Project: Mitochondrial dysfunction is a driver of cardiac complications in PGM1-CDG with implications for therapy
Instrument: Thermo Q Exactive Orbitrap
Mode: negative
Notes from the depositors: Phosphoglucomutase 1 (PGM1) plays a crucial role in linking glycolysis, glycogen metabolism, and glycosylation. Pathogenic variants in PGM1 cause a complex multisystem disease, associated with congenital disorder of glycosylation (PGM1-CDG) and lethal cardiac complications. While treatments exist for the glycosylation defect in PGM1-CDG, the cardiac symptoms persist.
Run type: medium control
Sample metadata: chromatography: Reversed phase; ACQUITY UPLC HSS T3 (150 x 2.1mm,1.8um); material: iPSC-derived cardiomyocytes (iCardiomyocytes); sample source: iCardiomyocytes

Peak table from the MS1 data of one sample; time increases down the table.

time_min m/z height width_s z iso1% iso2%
26.27 256.192 2.3e6 26 1 16 -
26.27 324.178 1.1e6 11 - - -
26.27 355.223 9.2e5 33 - - -
26.27 509.396 4.9e5 7 - - -
26.27 485.360 3.6e5 12 - - -
26.28 73.030 2.9e6 9 - - -
26.28 416.021 2.7e6 12 1 11 -
26.28 194.155 1.1e6 15 - - -
26.28 582.486 4.7e5 8 - - -
26.28 469.328 3.7e5 12 - - -
26.29 323.233 3.2e6 20 1 20 -
26.29 326.197 1.9e6 61 - - -
26.29 250.145 1.6e6 17 1 15 -
26.29 100.077 9.4e5 50 - - -
26.29 223.145 8.1e5 25 - - -
26.29 143.127 5.2e5 13 - - -
26.30 205.123 3.7e5 13 - - -
26.31 221.154 2.0e6 10 1 17 -
26.31 250.181 1.3e6 35 1 17 -
26.31 220.147 9.2e5 11 - - -
26.32 236.105 2.6e6 10 1 14 -
26.32 315.192 9.6e5 14 - - -
26.33 375.178 7.0e5 12 - - -
26.33 520.328 4.9e5 11 - - -
26.34 239.165 9.1e5 14 - - -
26.34 369.275 6.9e5 26 - - -
26.36 372.238 1.8e6 23 - - -
26.37 254.176 4.2e6 27 1 15 -
26.38 315.228 8.3e5 20 - - -
26.39 309.218 1.5e6 25 - - -
26.39 311.233 8.0e5 63 - - -
26.39 309.170 6.2e5 12 - - -
26.39 309.254 6.1e5 12 - - -
26.40 363.228 1.1e6 16 - - -
26.41 312.290 8.9e6 14 1 18 -
26.42 283.239 4.1e6 17 1 17 -
26.42 319.215 8.9e5 15 - - -
26.42 253.144 4.1e5 20 - - -
26.43 369.239 3.5e6 14 1 21 -
26.43 435.286 4.2e5 18 - - -
26.44 174.114 6.9e5 220 - - -
26.44 392.243 4.4e5 13 - - -
26.46 262.181 1.3e6 17 - - -
26.46 384.238 6.6e5 22 - - -
26.47 239.129 3.1e6 11 1 14 -
26.47 427.281 9.4e5 20 1 25 -
26.47 195.139 5.5e5 13 - - -
26.48 395.328 1.3e6 12 1 28 -
26.48 240.197 7.3e5 13 - - -
26.49 254.212 5.1e5 17 - - -
26.50 407.255 5.5e5 13 - - -
26.50 377.244 4.3e5 14 - - -
26.50 566.454 7.0e5 15 - - -
26.51 339.301 8.0e6 15 1 21 -
26.51 371.254 1.6e6 24 1 20 -
26.51 375.278 1.1e6 14 1 23 -
26.51 412.270 7.7e5 14 - - -
26.52 278.176 2.9e6 13 1 18 -
26.52 198.114 9.5e5 21 - - -
26.52 238.217 7.5e5 10 - - -
26.53 401.338 1.3e6 17 1 23 -
26.53 385.306 1.1e6 33 1 24 -
26.53 510.392 3.8e5 18 - - -
26.54 183.187 2.7e6 12 - - -
26.55 227.176 3.5e6 12 1 13 -
26.55 181.171 7.2e5 12 - - -
26.55 306.171 4.1e5 14 - - -
26.56 320.199 3.8e5 48 - - -
26.57 199.145 1.0e7 13 1 10 -
26.57 269.187 9.3e6 13 1 15 -
26.57 329.207 1.7e6 13 1 18 -
26.57 234.150 1.4e6 16 - - -
26.57 509.360 1.2e6 24 1 35 -
26.57 316.168 4.8e5 17 - - -
26.57 251.152 4.4e5 12 - - -
26.57 313.249 4.2e5 22 - - -
26.58 340.212 6.3e6 17 1 18 -
26.58 236.129 2.1e6 17 1 17 -
26.58 496.339 1.4e6 9 1 26 -
26.58 154.087 1.3e6 86 - - -
26.58 241.192 6.8e5 16 - - -
26.58 391.259 3.9e5 14 - - -
26.59 216.160 2.5e6 10 1 12 -
26.59 318.183 1.0e6 21 - - -
26.59 305.163 6.3e5 8 - - -
26.59 167.108 4.5e5 17 - - -
26.61 236.165 9.9e5 17 - - -
26.62 325.201 1.6e6 14 1 21 -
26.62 320.222 1.0e6 20 - - -
26.62 366.228 5.9e5 131 - - -
26.62 494.396 4.4e5 13 - - -
26.62 623.439 3.8e5 8 - - -
26.63 702.517 1.9e6 9 1 51 -
26.63 256.228 1.1e6 14 - - -
26.63 435.248 4.6e5 12 - - -
26.63 455.349 3.6e5 13 - - -
26.64 629.465 7.8e5 10 1 37 -
26.65 276.160 1.1e7 11 1 16 -
26.65 316.248 2.0e6 14 1 20 -
26.65 384.241 8.6e5 4 - - -
26.65 436.282 6.9e5 13 - - -
26.65 349.262 4.8e5 12 - - -
26.65 625.434 4.6e5 10 - - -
26.65 232.170 3.9e5 11 - - -
26.65 386.239 3.6e5 12 - - -
26.66 697.538 3.1e6 9 1 39 10
26.66 575.418 2.6e6 14 1 36 -
26.66 294.170 2.3e6 28 1 16 -
26.66 259.137 9.7e5 14 - - -
26.66 285.254 4.3e5 28 - - -
26.66 176.144 3.7e5 11 - - -
26.67 480.217 9.5e5 13 - - -
26.67 283.202 5.0e5 34 - - -
26.69 393.275 6.8e5 18 - - -
26.69 319.202 5.5e5 12 - - -
26.69 307.202 3.9e5 18 - - -
26.70 417.275 3.8e5 21 - - -
26.71 309.170 4.9e5 9 - - -
26.72 356.243 8.6e5 28 - - -
26.73 266.212 8.0e6 14 1 17 -
26.73 300.217 2.2e6 21 1 18 -
26.73 373.270 1.2e6 19 - - -
26.74 326.233 1.1e7 16 1 18 2
26.74 194.155 6.8e5 14 - - -
26.75 313.293 2.3e6 16 - - -
26.75 169.048 1.1e6 260 - - -
26.75 409.270 1.1e6 13 - - -
26.76 317.199 8.6e5 14 - - -
26.77 281.223 1.3e7 14 1 19 -
26.77 306.207 8.5e6 10 1 18 -
26.77 128.108 2.6e6 21 - - -
26.77 327.228 1.3e6 14 1 19 -
26.77 380.244 6.6e5 17 - - -
26.77 655.480 5.0e5 5 - - -
26.77 340.248 4.1e5 17 - - -
26.78 256.192 3.0e6 12 1 15 -
26.78 302.189 5.7e5 16 - - -
26.78 508.376 5.5e5 17 - - -
26.79 379.223 5.0e5 14 - - -
26.80 312.290 1.2e7 16 - - -
26.80 358.222 3.2e6 18 1 16 -
26.80 384.242 3.9e5 3 - - -
26.80 367.296 3.8e5 26 - - -
26.80 394.293 3.8e5 14 - - -
26.81 212.165 1.2e7 16 1 14 -
26.81 342.300 4.7e6 14 1 23 -
26.81 356.207 2.1e6 18 1 19 -
26.83 374.218 1.0e6 15 1 20 -
26.83 248.165 4.8e5 52 - - -
26.83 271.202 4.0e5 16 - - -
26.84 313.213 4.4e6 13 1 16 -
26.84 260.186 1.1e6 22 - - -
26.84 257.187 8.0e5 14 - - -
26.84 227.165 6.9e5 14 - - -
26.84 347.233 6.2e5 34 - - -
26.84 317.223 4.1e5 12 - - -
26.84 211.181 3.8e5 14 - - -
26.85 73.030 2.9e6 35 - - -
26.85 200.166 1.6e6 25 1 13 -
26.85 423.322 6.8e5 22 - - -
26.86 373.234 8.1e5 20 - - -
26.86 240.124 3.7e5 184 - - -
26.87 314.197 1.4e6 30 1 17 -
26.87 525.355 5.5e5 13 - - -
26.88 267.235 5.3e5 14 - - -
26.89 295.238 1.1e6 21 - - -
26.90 439.354 8.7e5 41 1 28 -
26.90 428.313 3.9e5 29 - - -
26.91 453.370 9.3e6 18 1 28 4
26.91 100.934 8.5e6 213 - - -
26.91 266.231 6.6e6 14 - - -
26.91 325.249 3.4e6 14 1 18 -
26.91 115.076 1.8e6 16 - - -
26.91 172.134 4.2e5 42 - - -
26.91 125.061 3.9e5 18 - - -
26.92 393.348 6.8e6 18 1 25 3
26.92 395.291 4.4e6 34 1 27 -
26.92 324.217 1.5e6 26 - - -
26.92 301.205 6.5e5 12 - - -
26.92 429.325 5.7e5 14 - - -
26.92 495.344 5.3e5 7 - - -
26.92 362.233 3.8e5 21 - - -
26.93 290.197 2.8e6 13 1 15 -
26.95 275.186 1.9e6 18 1 18 15
26.95 371.247 3.7e5 17 - - -
26.96 397.307 2.2e6 14 1 20 -
26.96 337.285 1.9e6 16 1 23 -
26.96 125.097 1.3e6 29 - - -
26.96 357.275 1.1e6 24 1 24 -
26.96 265.181 1.1e6 16 1 19 -
26.97 174.230 3.8e5 10 - - -
26.97 367.245 7.6e5 10 - - -
26.97 717.535 3.6e5 13 - - -
26.99 636.459 7.5e5 8 - - -
27.00 128.108 2.6e6 10 - - -
27.00 716.532 9.2e5 12 - - -
27.00 650.475 8.2e5 10 1 37 -
27.00 652.491 4.5e5 7 - - -
27.00 403.237 3.8e5 11 - - -
27.01 735.526 7.9e6 7 1 44 11
